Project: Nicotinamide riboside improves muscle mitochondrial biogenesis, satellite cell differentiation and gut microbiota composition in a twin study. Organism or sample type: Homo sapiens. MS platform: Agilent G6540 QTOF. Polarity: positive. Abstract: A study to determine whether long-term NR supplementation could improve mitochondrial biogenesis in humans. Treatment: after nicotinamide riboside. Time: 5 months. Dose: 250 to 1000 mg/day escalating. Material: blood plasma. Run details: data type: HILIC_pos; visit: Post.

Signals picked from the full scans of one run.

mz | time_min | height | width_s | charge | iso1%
210.049 | 4.24 | 8.9e2 | 4 | - | -
312.229 | 4.24 | 7.3e2 | 8 | - | -
210.162 | 4.24 | 4.9e2 | 9 | - | -
243.132 | 4.24 | 4.7e2 | 7 | - | -
257.223 | 4.24 | 4.0e2 | 10 | - | -
537.535 | 4.25 | 1.1e3 | 26 | - | -
828.532 | 4.25 | 7.4e2 | 4 | - | -
358.093 | 4.25 | 3.9e2 | 13 | - | -
155.117 | 4.26 | 5.5e2 | 15 | - | -
237.171 | 4.26 | 4.8e2 | 4 | - | -
356.078 | 4.26 | 4.5e2 | 15 | - | -
204.087 | 4.26 | 3.8e2 | 4 | - | -
385.352 | 4.27 | 5.7e2 | 8 | - | -
566.571 | 4.27 | 4.2e2 | 12 | - | -
311.245 | 4.27 | 4.1e2 | 4 | - | -
234.221 | 4.28 | 9.3e2 | 4 | - | -
59.060 | 4.28 | 7.3e2 | 13 | - | -
391.284 | 4.29 | 1.3e3 | 18 | - | -
428.336 | 4.29 | 1.2e3 | 15 | - | -
193.143 | 4.29 | 8.8e2 | 9 | - | -
266.104 | 4.29 | 5.4e2 | 9 | - | -
141.102 | 4.29 | 4.7e2 | 17 | - | -
585.478 | 4.29 | 4.5e2 | 21 | - | -
90.935 | 4.29 | 4.2e2 | 6 | - | -
126.111 | 4.29 | 3.8e2 | 4 | - | -
538.540 | 4.30 | 5.4e2 | 15 | - | -
283.175 | 4.30 | 4.8e2 | 31 | - | -
337.143 | 4.31 | 1.5e3 | 11 | - | -
172.098 | 4.31 | 7.1e2 | 6 | - | -
469.434 | 4.31 | 6.4e2 | 6 | - | -
256.176 | 4.31 | 5.7e2 | 7 | - | -
424.200 | 4.31 | 4.8e2 | 3 | - | -
180.049 | 4.31 | 4.4e2 | 14 | - | -
257.220 | 4.31 | 4.1e2 | 5 | - | -
384.347 | 4.32 | 1.2e3 | 14 | - | -
239.149 | 4.32 | 9.5e2 | 40 | - | -
188.128 | 4.32 | 9.4e2 | 3 | - | -
394.164 | 4.32 | 8.3e2 | 6 | 1 | 40
794.546 | 4.32 | 7.6e2 | 5 | - | -
237.168 | 4.32 | 6.0e2 | 12 | - | -
185.163 | 4.32 | 5.5e2 | 7 | - | -
308.116 | 4.32 | 4.0e2 | 9 | - | -
212.144 | 4.33 | 9.8e2 | 24 | - | -
312.158 | 4.33 | 7.9e2 | 12 | - | -
170.129 | 4.33 | 7.0e2 | 7 | - | -
392.289 | 4.33 | 4.8e2 | 18 | - | -
710.207 | 4.33 | 4.0e2 | 6 | - | -
249.135 | 4.34 | 1.2e3 | 4 | - | -
115.055 | 4.34 | 1.0e3 | 6 | - | -
322.284 | 4.34 | 7.1e2 | 7 | - | -
242.221 | 4.34 | 6.7e2 | 9 | - | -
365.342 | 4.34 | 4.5e2 | 20 | - | -
249.061 | 4.35 | 1.7e3 | 5 | - | -
130.065 | 4.35 | 1.6e3 | 4 | - | -
227.080 | 4.35 | 1.6e3 | 2 | - | -
350.326 | 4.35 | 1.6e3 | 23 | - | -
117.058 | 4.35 | 1.5e3 | 3 | - | -
142.066 | 4.35 | 9.5e2 | 5 | - | -
359.125 | 4.35 | 8.4e2 | 24 | - | -
375.097 | 4.35 | 8.4e2 | 6 | - | -
432.118 | 4.35 | 7.6e2 | 5 | - | -
615.486 | 4.35 | 5.5e2 | 14 | - | -
171.150 | 4.35 | 5.0e2 | 9 | - | -
475.133 | 4.35 | 5.0e2 | 3 | - | -
196.024 | 4.35 | 4.7e2 | 9 | - | -
282.276 | 4.35 | 4.1e2 | 5 | - | -
227.209 | 4.35 | 3.8e2 | 4 | - | -
192.065 | 4.36 | 1.8e3 | 4 | - | -
170.060 | 4.36 | 1.1e3 | 5 | - | -
218.093 | 4.36 | 1.1e3 | 5 | - | -
157.077 | 4.36 | 8.6e2 | 3 | - | -
158.082 | 4.36 | 8.4e2 | 4 | - | -
541.233 | 4.36 | 8.2e2 | 4 | - | -
598.255 | 4.36 | 7.8e2 | 2 | - | -
402.097 | 4.36 | 6.1e2 | 4 | - | -
251.187 | 4.36 | 5.9e2 | 9 | - | -
136.075 | 4.36 | 5.5e2 | 4 | - | -
338.145 | 4.36 | 5.2e2 | 13 | - | -
145.100 | 4.36 | 5.1e2 | 6 | - | -
295.211 | 4.36 | 5.0e2 | 5 | - | -
430.165 | 4.36 | 5.0e2 | 6 | - | -
520.055 | 4.36 | 4.9e2 | 4 | - | -
262.253 | 4.36 | 4.7e2 | 17 | - | -
202.181 | 4.36 | 4.3e2 | 3 | - | -
446.136 | 4.36 | 4.2e2 | 3 | - | -
118.065 | 4.37 | 1.8e3 | 5 | - | -
195.186 | 4.37 | 7.7e2 | 10 | - | -
300.203 | 4.37 | 4.7e2 | 9 | - | -
176.129 | 4.38 | 2.2e3 | 4 | - | -
115.087 | 4.38 | 1.5e3 | 4 | - | -
149.023 | 4.38 | 4.7e2 | 5 | - | -
143.118 | 4.39 | 1.0e3 | 33 | - | -
72.080 | 4.39 | 8.2e2 | 5 | - | -
363.310 | 4.39 | 5.1e2 | 7 | - | -
209.136 | 4.40 | 5.7e2 | 8 | - | -
289.293 | 4.40 | 4.3e2 | 11 | - | -
208.134 | 4.41 | 8.0e2 | 3 | - | -
196.127 | 4.42 | 5.4e2 | 4 | - | -
565.562 | 4.42 | 4.1e2 | 3 | - | -
243.205 | 4.42 | 3.9e2 | 5 | - | -
299.138 | 4.43 | 5.3e2 | 4 | - | -
256.174 | 4.43 | 5.2e2 | 8 | - | -
708.497 | 4.43 | 3.9e2 | 12 | - | -
378.322 | 4.44 | 5.3e2 | 20 | - | -
615.490 | 4.44 | 5.0e2 | 4 | - | -
280.237 | 4.44 | 4.2e2 | 5 | - | -
364.341 | 4.45 | 1.2e3 | 33 | - | -
358.093 | 4.45 | 5.7e2 | 8 | - | -
408.332 | 4.45 | 4.3e2 | 4 | - | -
675.679 | 4.45 | 4.1e2 | 6 | - | -
382.380 | 4.46 | 7.4e2 | 11 | - | -
242.223 | 4.46 | 5.8e2 | 3 | - | -
707.489 | 4.47 | 9.1e2 | 7 | - | -
263.139 | 4.49 | 1.2e3 | 2 | - | -
439.379 | 4.49 | 8.2e2 | 4 | - | -
199.130 | 4.49 | 6.9e2 | 4 | - | -
168.123 | 4.50 | 8.4e2 | 18 | - | -
193.142 | 4.50 | 7.2e2 | 22 | - | -
102.092 | 4.50 | 7.0e2 | 2 | - | -
311.314 | 4.50 | 6.8e2 | 13 | - | -
146.081 | 4.50 | 4.4e2 | 6 | - | -
129.102 | 4.51 | 9.3e2 | 7 | - | -
131.162 | 4.51 | 4.4e2 | 5 | - | -
114.055 | 4.52 | 1.3e3 | 11 | - | -
202.120 | 4.52 | 1.1e3 | 4 | - | -
282.278 | 4.52 | 5.1e2 | 2 | - | -
224.175 | 4.52 | 5.1e2 | 6 | - | -
197.129 | 4.52 | 5.1e2 | 14 | - | -
541.451 | 4.52 | 5.0e2 | 14 | - | -
354.342 | 4.52 | 4.2e2 | 14 | - | -
440.385 | 4.52 | 4.2e2 | 10 | - | -
241.156 | 4.53 | 8.0e2 | 5 | - | -
794.547 | 4.53 | 7.2e2 | 5 | - | -
469.392 | 4.53 | 5.4e2 | 9 | - | -
392.288 | 4.53 | 5.2e2 | 13 | - | -
430.163 | 4.53 | 4.2e2 | 6 | - | -
179.127 | 4.53 | 3.7e2 | 11 | - | -
244.191 | 4.54 | 9.2e2 | 14 | - | -
408.179 | 4.54 | 7.8e2 | 4 | - | -
180.048 | 4.54 | 7.2e2 | 12 | - | -
795.550 | 4.54 | 7.2e2 | 3 | - | -
615.487 | 4.54 | 7.0e2 | 5 | - | -
923.011 | 4.54 | 4.9e2 | 27 | - | -
257.222 | 4.54 | 4.5e2 | 18 | - | -
181.134 | 4.54 | 4.0e2 | 13 | - | -
156.113 | 4.55 | 6.1e2 | 12 | - | -
133.075 | 4.55 | 5.4e2 | 10 | - | -
469.433 | 4.55 | 5.2e2 | 6 | - | -
69.069 | 4.55 | 4.4e2 | 3 | - | -
210.160 | 4.56 | 8.5e2 | 6 | - | -
174.124 | 4.56 | 6.0e2 | 15 | - | -
312.325 | 4.56 | 4.9e2 | 7 | - | -
181.170 | 4.56 | 4.0e2 | 6 | - | -
170.128 | 4.56 | 4.0e2 | 8 | - | -
339.345 | 4.57 | 1.4e3 | 35 | - | -
158.068 | 4.57 | 1.3e3 | 15 | - | -
237.168 | 4.57 | 5.9e2 | 7 | - | -
628.497 | 4.57 | 5.3e2 | 20 | - | -
265.115 | 4.57 | 4.3e2 | 5 | - | -
105.954 | 4.58 | 1.1e3 | 13 | - | -
430.157 | 4.58 | 6.7e2 | 6 | - | -
557.445 | 4.58 | 4.9e2 | 9 | - | -
746.562 | 4.58 | 3.7e2 | 9 | - | -
571.460 | 4.59 | 7.7e2 | 24 | - | -
308.152 | 4.59 | 5.9e2 | 3 | - | -
145.985 | 4.59 | 4.3e2 | 9 | - | -
601.467 | 4.59 | 3.9e2 | 11 | - | -
658.508 | 4.60 | 6.9e2 | 10 | - | -
565.567 | 4.60 | 6.2e2 | 7 | - | -
109.076 | 4.60 | 5.6e2 | 31 | - | -
538.538 | 4.60 | 5.4e2 | 10 | - | -
428.384 | 4.61 | 6.5e2 | 5 | - | -
199.127 | 4.61 | 6.0e2 | 6 | - | -
295.214 | 4.61 | 5.8e2 | 5 | - | -
227.174 | 4.62 | 8.3e2 | 8 | - | -
130.049 | 4.62 | 6.2e2 | 4 | - | -
223.155 | 4.62 | 5.3e2 | 12 | - | -
175.144 | 4.62 | 4.8e2 | 6 | - | -
256.173 | 4.62 | 4.8e2 | 5 | - | -
351.330 | 4.62 | 4.5e2 | 7 | - | -
308.294 | 4.63 | 1.2e3 | 18 | - | -
142.097 | 4.63 | 8.0e2 | 24 | - | -
139.053 | 4.63 | 4.3e2 | 3 | - | -
89.060 | 4.63 | 3.9e2 | 4 | - | -
224.129 | 4.64 | 1.1e3 | 23 | - | -
203.064 | 4.64 | 5.4e2 | 16 | - | -
472.376 | 4.64 | 4.9e2 | 13 | - | -
111.056 | 4.64 | 3.7e2 | 3 | - | -
382.377 | 4.66 | 1.0e3 | 8 | - | -
237.171 | 4.66 | 6.3e2 | 6 | - | -
435.321 | 4.66 | 4.9e2 | 20 | - | -
288.229 | 4.66 | 4.5e2 | 4 | - | -
528.430 | 4.66 | 4.1e2 | 6 | - | -
80.947 | 4.67 | 1.1e3 | 3 | - | -
413.265 | 4.67 | 7.9e2 | 3 | - | -
336.309 | 4.67 | 7.7e2 | 4 | - | -
251.184 | 4.67 | 6.7e2 | 8 | - | -
311.310 | 4.67 | 6.4e2 | 4 | - | -
223.152 | 4.67 | 4.0e2 | 9 | - | -
250.178 | 4.70 | 9.0e2 | 2 | - | -
